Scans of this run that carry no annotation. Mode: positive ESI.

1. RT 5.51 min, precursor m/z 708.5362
strong (>30%): 708.5327
medium (5-30%): 488.4797 506.4982
weak (<5%): 184.0706 250.2488 250.2772 280.2677 369.3386 455.7946 638.4356 649.5067 678.9796 679.0130 679.4887

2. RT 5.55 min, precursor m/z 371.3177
strong (>30%): 129.0536 355.0830 371.3191
medium (5-30%): 59.0643 177.1225 241.1736 241.1879 259.1857 259.1971 288.1509 329.1841 362.2628

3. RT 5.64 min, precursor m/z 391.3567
strong (>30%): 149.0229
medium (5-30%): 167.0326 279.1583
weak (<5%): 57.0719 71.0875 391.3581

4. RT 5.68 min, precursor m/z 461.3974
strong (>30%): 429.3763 461.3981
medium (5-30%): 149.0227 177.0905
weak (<5%): 85.1034 109.1018 119.0882 137.0929 177.1133 179.1037 191.1467 303.2274 387.3512 401.3691 401.3875 411.3522 419.2448 443.3976

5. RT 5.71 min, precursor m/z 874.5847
strong (>30%): 874.5914
medium (5-30%): 691.5233 815.5095 815.5383
weak (<5%): 184.0703 583.5312 667.4971 725.5582 726.5674 776.5414 806.4839 806.5408 814.4615 814.4983 814.5432 843.5264

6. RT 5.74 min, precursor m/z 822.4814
strong (>30%): 184.0705 639.5014 763.4874
medium (5-30%): 125.0007 725.5615 762.5615 766.4055 804.5639 804.6260

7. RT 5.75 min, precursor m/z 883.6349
strong (>30%): 823.5222 883.6317
medium (5-30%): 100.1183 184.0763 244.9481 304.0204 720.4396 866.5681

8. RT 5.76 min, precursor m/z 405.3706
strong (>30%): 405.3704
medium (5-30%): 149.0276 322.2117
weak (<5%): 93.0738 149.0182 251.1868 284.9761 370.3457

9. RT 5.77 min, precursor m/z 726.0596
strong (>30%): 542.4925 543.4890 666.4820 667.4866
medium (5-30%): 726.0613
weak (<5%): 146.9828 520.5043

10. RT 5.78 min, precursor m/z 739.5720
strong (>30%): 739.5652
medium (5-30%): 556.5056 598.5134 680.5119
weak (<5%): 184.0749 185.0789 598.4881 680.4716 725.5687

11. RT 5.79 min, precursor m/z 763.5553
strong (>30%): 705.5830 725.5610 763.5567
medium (5-30%): 184.0748 185.0757 542.4832 622.4891 666.4750 704.5038 704.5739 733.5416
weak (<5%): 444.2194 473.7923 574.4949 577.5103 578.5148 666.4993 734.0258

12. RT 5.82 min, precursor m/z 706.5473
strong (>30%): 184.0731 185.0759 186.0766
medium (5-30%): 187.0780
weak (<5%): 124.9994 688.5690

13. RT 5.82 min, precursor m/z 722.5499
strong (>30%): 722.5489
medium (5-30%): 502.4988 520.5051 693.0093
weak (<5%): 184.0720 280.2610 280.2736 346.0162 371.2836 400.1871 462.8000 502.4664 503.5031 521.5441 638.4160 656.4048 682.4570 693.5156

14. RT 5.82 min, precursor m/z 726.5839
strong (>30%): 543.4937 667.4876
medium (5-30%): 542.4907 666.4855

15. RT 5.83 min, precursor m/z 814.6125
strong (>30%): 756.5523
medium (5-30%): 184.0746 627.5458 631.4525 796.6095
weak (<5%): 755.4397 755.4653 796.6598

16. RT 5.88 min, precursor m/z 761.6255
strong (>30%): 703.5708
medium (5-30%): 184.0726

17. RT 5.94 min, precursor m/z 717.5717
strong (>30%): 184.0727 699.5592
medium (5-30%): 264.2675 519.4984 536.5067 537.4930 537.5120 666.4780
weak (<5%): 252.2621 265.2727 272.2590 506.5296 519.4818 555.5135 576.4886 709.5797 715.2812

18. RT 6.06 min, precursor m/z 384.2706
strong (>30%): 162.9459 384.2744
medium (5-30%): 59.0517 109.1023 222.0185 262.2528 367.2716 375.2685
weak (<5%): 67.0573 81.0712 82.0738 86.1013 93.0743 119.0888 135.1085 184.0766 197.1721 255.1287

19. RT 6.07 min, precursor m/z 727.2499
strong (>30%): 544.5062 668.4986
weak (<5%): 146.9817 184.0739 522.5286

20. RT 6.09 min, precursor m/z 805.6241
strong (>30%): 184.0727 622.4885 746.4797
medium (5-30%): 600.5215 621.4866 745.4818
weak (<5%): 600.4922 782.5580 782.5851

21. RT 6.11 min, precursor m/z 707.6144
strong (>30%): 184.0728
medium (5-30%): 185.0759 186.0775
weak (<5%): 124.9998

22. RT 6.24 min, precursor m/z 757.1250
strong (>30%): 184.0717
weak (<5%): 185.0742

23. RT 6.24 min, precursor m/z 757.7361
strong (>30%): 184.0720
medium (5-30%): 756.1547
weak (<5%): 124.9969 185.0775 756.1177

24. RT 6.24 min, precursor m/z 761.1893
strong (>30%): 184.0728 185.0761
medium (5-30%): 186.0769
weak (<5%): 125.0001 187.0807 759.1617 759.5756

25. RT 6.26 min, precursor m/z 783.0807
strong (>30%): 184.0726
medium (5-30%): 124.9994 185.0752 781.0696
weak (<5%): 86.0976 780.0723

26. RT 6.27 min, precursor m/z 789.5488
strong (>30%): 789.5440
medium (5-30%): 184.0737 478.3204 772.5477
weak (<5%): 478.3418 502.3134 526.3254 630.3756 644.4071 658.4312 661.4207 661.4646 704.4678 713.4874 756.5262 756.5556 757.5622 771.5443

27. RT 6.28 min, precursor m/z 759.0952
strong (>30%): 184.0727
medium (5-30%): 124.9995 185.0749 757.1508
weak (<5%): 86.0977 496.3382 756.1462

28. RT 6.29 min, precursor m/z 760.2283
strong (>30%): 184.0729 185.0756
medium (5-30%): 186.0772 758.1512
weak (<5%): 124.9993

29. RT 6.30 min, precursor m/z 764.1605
strong (>30%): 579.5334 623.5020

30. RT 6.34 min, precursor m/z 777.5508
strong (>30%): 777.5461
medium (5-30%): 478.3285 502.3308 575.5080
weak (<5%): 184.0712 419.2468 478.2938 503.3369 605.5588 637.4404 649.4050 649.4259 649.9269 664.2803 737.4464 758.5715 772.4933 775.0612

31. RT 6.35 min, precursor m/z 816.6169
strong (>30%): 758.5691
medium (5-30%): 184.0724

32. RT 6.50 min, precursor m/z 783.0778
strong (>30%): 184.0728
medium (5-30%): 185.0758
weak (<5%): 124.9990 781.0751

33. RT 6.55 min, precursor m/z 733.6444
strong (>30%): 184.0731 185.0761
medium (5-30%): 186.0772 715.5987
weak (<5%): 124.9996 731.2710

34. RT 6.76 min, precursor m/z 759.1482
strong (>30%): 184.0724
medium (5-30%): 185.0764
weak (<5%): 125.0015 186.0763 741.6194 757.1382

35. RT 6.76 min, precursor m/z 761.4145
strong (>30%): 184.0728 185.0753
medium (5-30%): 124.9996 759.1613
weak (<5%): 86.0973 496.3383 497.3414

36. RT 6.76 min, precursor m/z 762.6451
strong (>30%): 184.0732 185.0760
medium (5-30%): 186.0775 760.1532
weak (<5%): 124.9994

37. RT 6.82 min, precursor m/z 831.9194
strong (>30%): 184.0723 648.5670 649.5115 772.5600 773.5075
medium (5-30%): 185.0736 744.5702 748.5934 810.5920 811.6113 812.5984

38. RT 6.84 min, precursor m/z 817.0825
strong (>30%): 800.5903 817.0750
medium (5-30%): 184.0751 478.3171 504.3310 506.3575 526.3344 633.5353 634.5323 757.5135 758.5076 758.6320 799.5654 813.6031
weak (<5%): 502.3218 633.5619 808.0327 814.4729

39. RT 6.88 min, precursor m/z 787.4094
strong (>30%): 184.0726 185.0750
medium (5-30%): 124.9995 785.0914
weak (<5%): 86.0978 524.3694 525.3698

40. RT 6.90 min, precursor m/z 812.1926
strong (>30%): 184.0727
medium (5-30%): 185.0758 186.0773 810.0114
weak (<5%): 124.9993

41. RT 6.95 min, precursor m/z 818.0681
strong (>30%): 818.0719
medium (5-30%): 184.0741 502.3344 506.3620 507.3668 810.5967
weak (<5%): 503.3373 526.3088 526.3351 527.3054 533.8066 675.9389 759.5012 760.5657 786.5800 800.5823 801.5884 810.6434

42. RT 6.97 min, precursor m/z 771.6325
strong (>30%): 771.6229
medium (5-30%): 184.0729 630.5455
weak (<5%): 185.0782 342.3122 343.3123 628.5384 629.5410 753.6198 769.1533

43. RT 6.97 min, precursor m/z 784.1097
strong (>30%): 184.0729
medium (5-30%): 185.0761
weak (<5%): 782.0911

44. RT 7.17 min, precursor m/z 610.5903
strong (>30%): 610.5872
medium (5-30%): 59.0627 575.4892
weak (<5%): 264.2360 264.2700 283.2596 311.2652 312.2621 313.2609 338.2854 338.2971 355.0718 369.3497 369.3707 534.5124 574.5181 575.5267 593.5034

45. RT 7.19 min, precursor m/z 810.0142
strong (>30%): 184.0719
medium (5-30%): 785.6084 807.6289
weak (<5%): 125.0013 185.0814 626.5105 626.5566 651.5234 750.4916 750.5214 750.5538 750.5909 760.6325 784.5842 785.6497 786.5952 807.9843 808.0204

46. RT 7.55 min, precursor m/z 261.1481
strong (>30%): 98.9761 140.0005 160.0387 261.1447
medium (5-30%): 81.0698 99.9796 141.0335 159.0331 159.9967 200.0529 201.0183 244.1393
weak (<5%): 141.0119

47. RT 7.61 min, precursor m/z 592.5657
strong (>30%): 262.2496 574.5551
medium (5-30%): 236.2381 236.2627 264.2714 280.2631 532.4379 574.5967
weak (<5%): 574.5082

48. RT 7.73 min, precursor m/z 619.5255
strong (>30%): 601.5242 619.5275
medium (5-30%): 337.2707 339.2957 527.4771 545.4980 601.5718
weak (<5%): 461.4349 509.4540 509.4688 601.6249

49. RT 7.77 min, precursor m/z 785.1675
strong (>30%): 184.0721 767.6516
medium (5-30%): 185.0744 264.2682 605.6110 766.6868
weak (<5%): 124.9982 586.5900 604.6238 644.5886 726.4931 766.6508 783.1711

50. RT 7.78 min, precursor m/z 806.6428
strong (>30%): 806.6371
medium (5-30%): 184.0727 665.5863
weak (<5%): 361.2686 364.3584 387.2833 415.3237 446.3295 446.3422 586.5897 604.6047 605.6046 623.5051 623.5329 747.4901 748.6046 748.6246 777.0977

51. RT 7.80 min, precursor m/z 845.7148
strong (>30%): 787.6660
medium (5-30%): 184.0728 845.7048
weak (<5%): 786.5449

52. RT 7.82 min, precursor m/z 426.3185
strong (>30%): 426.3219
medium (5-30%): 162.9457 264.2692 409.2792 417.3199
weak (<5%): 86.0992 101.0595 117.0885 118.9174 136.9346 162.9651 184.0756 222.0182 404.3304 406.3400 409.3006 409.3998 417.3512

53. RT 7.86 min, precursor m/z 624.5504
strong (>30%): 589.5191 624.5580
medium (5-30%): 325.2733 327.2895 337.2739 339.2897 606.6125
weak (<5%): 265.2721 607.5271

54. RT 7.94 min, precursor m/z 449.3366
strong (>30%): 449.3398
medium (5-30%): 59.0626 59.0707 319.1789 419.3386 419.3805
weak (<5%): 292.2054 428.8577

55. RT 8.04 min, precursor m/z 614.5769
strong (>30%): 579.5231
medium (5-30%): 314.2784 340.2920 597.5227
weak (<5%): 309.2795 313.2684 315.2813 339.2914 341.2841 341.3028 369.3474 397.3243 425.3579 597.5748

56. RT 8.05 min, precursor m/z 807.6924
strong (>30%): 807.6907
medium (5-30%): 624.6249 748.6198
weak (<5%): 184.0740 387.2921 388.2961 594.6033 600.6121 618.5994 624.4745 624.5676 748.5038 748.5402 805.1000

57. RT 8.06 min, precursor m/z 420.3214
strong (>30%): 420.3200
medium (5-30%): 162.9449 222.0185 313.0028 325.0335 385.3123 411.3026 411.3203 411.3370
weak (<5%): 81.0703 85.1027 118.9191 149.0215 150.0252 264.2612 385.3553 403.1431 403.3714

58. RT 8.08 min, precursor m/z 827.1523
strong (>30%): 184.0709 827.1594
medium (5-30%): 640.5872 640.6059 643.6103 764.5881 767.5874 823.6669 823.7115
weak (<5%): 125.0023 619.6180 630.6247 640.6346 764.6223 768.6338 809.6800 823.6876 825.0906

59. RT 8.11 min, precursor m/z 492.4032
strong (>30%): 102.1283 363.1747 419.3498 475.2968 475.4226 492.4085
medium (5-30%): 107.0483 149.0232 149.0594 163.1089 167.0678 205.1174 251.0424 307.1115 307.1279 391.2961 419.2338
weak (<5%): 100.1111

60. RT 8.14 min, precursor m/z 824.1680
strong (>30%): 640.5977 641.5999 764.5926 765.5905
medium (5-30%): 184.0704 824.1671
weak (<5%): 822.0257

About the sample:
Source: Homo sapiens
Sample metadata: material: plasma
Study: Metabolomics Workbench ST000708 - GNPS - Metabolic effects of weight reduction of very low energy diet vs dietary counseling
